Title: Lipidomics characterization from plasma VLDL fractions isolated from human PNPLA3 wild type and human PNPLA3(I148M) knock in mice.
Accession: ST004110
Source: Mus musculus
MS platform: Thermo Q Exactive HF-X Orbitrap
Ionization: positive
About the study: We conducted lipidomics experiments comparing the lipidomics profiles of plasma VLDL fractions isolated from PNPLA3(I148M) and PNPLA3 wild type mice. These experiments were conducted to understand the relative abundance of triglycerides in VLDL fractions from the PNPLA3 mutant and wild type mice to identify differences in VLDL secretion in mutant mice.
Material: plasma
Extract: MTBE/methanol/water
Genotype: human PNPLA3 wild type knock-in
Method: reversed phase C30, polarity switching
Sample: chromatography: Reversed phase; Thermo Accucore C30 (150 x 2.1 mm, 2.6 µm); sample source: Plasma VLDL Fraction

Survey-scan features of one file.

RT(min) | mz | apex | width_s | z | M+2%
20.69 | 268.1760 | 2.4e5 | 322 | - | -
20.69 | 559.5564 | 2.3e5 | 71 | - | -
20.69 | 943.7171 | 2.0e5 | 7 | - | -
20.69 | 420.3319 | 1.9e5 | 24 | - | -
20.69 | 295.2491 | 1.9e5 | 193 | - | -
20.69 | 701.7293 | 1.7e5 | 11 | - | -
20.69 | 291.2536 | 1.6e5 | 15 | - | -
20.69 | 245.1355 | 1.2e5 | 6 | - | -
20.71 | 261.1960 | 2.1e5 | 10 | - | -
20.71 | 213.1709 | 1.8e5 | 32 | - | -
20.72 | 353.1545 | 3.2e5 | 151 | - | -
20.72 | 430.3641 | 1.9e5 | 29 | - | -
20.74 | 301.1621 | 2.1e5 | 178 | - | -
20.74 | 293.1969 | 1.5e5 | 4 | - | -
20.74 | 633.6310 | 1.5e5 | 4 | - | -
20.75 | 317.1568 | 3.7e5 | 65 | - | -
20.75 | 340.3319 | 2.7e5 | 5 | - | -
20.75 | 309.2278 | 2.6e5 | 95 | - | -
20.75 | 768.7085 | 2.4e5 | 4 | - | -
20.75 | 667.6622 | 2.1e5 | 33 | - | -
20.75 | 475.3933 | 1.9e5 | 14 | - | -
20.75 | 252.1448 | 1.8e5 | 17 | - | -
20.75 | 297.1669 | 1.6e5 | 19 | - | -
20.75 | 211.9407 | 1.6e5 | 4 | - | -
20.75 | 283.1871 | 1.4e5 | 6 | - | -
20.77 | 290.2336 | 2.6e5 | 54 | - | -
20.77 | 211.6841 | 2.6e5 | 5 | - | -
20.77 | 210.1601 | 2.5e5 | 22 | - | -
20.77 | 255.1449 | 2.3e5 | 124 | - | -
20.77 | 826.6978 | 2.2e5 | 10 | - | -
20.77 | 211.6901 | 2.2e5 | 5 | - | -
20.77 | 269.1603 | 2.1e5 | 37 | - | -
20.77 | 226.1298 | 2.1e5 | 220 | - | -
20.77 | 272.9696 | 2.0e5 | 17 | - | -
20.78 | 867.6840 | 3.5e5 | 4 | 1 | -
20.78 | 202.1380 | 2.3e5 | 106 | - | -
20.78 | 267.1567 | 2.0e5 | 18 | - | -
20.78 | 384.3470 | 1.7e5 | 11 | - | -
20.78 | 365.1922 | 1.7e5 | 16 | - | -
20.78 | 211.9352 | 1.7e5 | 4 | - | -
20.80 | 934.7853 | 2.5e5 | 4 | - | -
20.80 | 725.6877 | 2.4e5 | 44 | - | -
20.80 | 891.7768 | 2.3e5 | 9 | - | -
20.80 | 337.2341 | 1.5e5 | 9 | - | -
20.81 | 232.1545 | 2.4e5 | 294 | - | -
20.81 | 248.1240 | 2.4e5 | 21 | - | -
20.81 | 249.1554 | 2.3e5 | 167 | - | -
20.81 | 266.1965 | 2.2e5 | 9 | - | -
20.81 | 549.4838 | 1.9e5 | 13 | - | -
20.81 | 266.1474 | 1.9e5 | 18 | - | -
20.81 | 240.1082 | 1.8e5 | 13 | - | -
20.82 | 700.6070 | 4.2e5 | 61 | - | -
20.82 | 954.8128 | 3.9e5 | 5 | - | -
20.82 | 955.8163 | 3.9e5 | 3 | - | -
20.82 | 224.9489 | 3.6e5 | 6 | - | -
20.82 | 601.5192 | 3.3e5 | 7 | - | -
20.82 | 345.1882 | 3.1e5 | 52 | - | -
20.82 | 771.6704 | 2.7e5 | 11 | - | -
20.82 | 703.6885 | 2.6e5 | 17 | - | -
20.82 | 257.1607 | 2.3e5 | 313 | - | -
20.82 | 577.5674 | 2.0e5 | 19 | - | -
20.82 | 360.1802 | 1.8e5 | 17 | - | -
20.82 | 212.1394 | 1.8e5 | 15 | - | -
20.84 | 993.7820 | 3.6e5 | 4 | 1 | -
20.84 | 285.1670 | 3.5e5 | 38 | - | -
20.84 | 746.6599 | 3.5e5 | 14 | - | -
20.84 | 991.7697 | 3.4e5 | 6 | - | -
20.84 | 207.0852 | 3.1e5 | 47 | - | -
20.84 | 409.2546 | 3.0e5 | 55 | - | -
20.84 | 421.3516 | 2.8e5 | 52 | - | -
20.84 | 913.7983 | 2.8e5 | 10 | - | -
20.84 | 249.1706 | 2.7e5 | 31 | - | -
20.84 | 701.5827 | 2.6e5 | 16 | - | -
20.84 | 219.1450 | 2.5e5 | 350 | - | -
20.84 | 241.0956 | 2.5e5 | 140 | - | -
20.84 | 320.2558 | 2.5e5 | 26 | - | -
20.84 | 885.7737 | 2.4e5 | 3 | - | -
20.84 | 679.6348 | 2.4e5 | 75 | - | -
20.84 | 351.3296 | 2.3e5 | 32 | - | -
20.84 | 219.0859 | 2.3e5 | 27 | - | -
20.84 | 280.1759 | 2.3e5 | 73 | - | -
20.84 | 1056.8972 | 2.2e5 | 3 | - | -
20.84 | 255.2179 | 2.1e5 | 269 | - | -
20.84 | 311.1826 | 2.1e5 | 218 | - | -
20.84 | 221.1759 | 1.4e5 | 17 | - | -
20.85 | 224.9044 | 3.6e5 | 10 | - | -
20.85 | 661.6618 | 3.6e5 | 92 | - | -
20.85 | 689.6924 | 3.1e5 | 55 | - | -
20.85 | 269.1720 | 3.0e5 | 153 | - | -
20.85 | 201.1597 | 2.9e5 | 41 | - | -
20.85 | 662.6641 | 2.8e5 | 32 | - | -
20.85 | 911.7902 | 2.6e5 | 13 | - | -
20.85 | 323.1448 | 2.5e5 | 9 | - | -
20.85 | 510.4044 | 2.4e5 | 18 | - | -
20.85 | 235.1301 | 2.4e5 | 18 | - | -
20.85 | 251.1254 | 2.3e5 | 9 | - | -
20.85 | 341.1569 | 1.9e5 | 18 | - | -
20.85 | 420.3320 | 1.9e5 | 11 | - | -
20.87 | 739.5743 | 3.4e5 | 16 | - | -
20.87 | 265.1656 | 2.6e5 | 66 | - | -
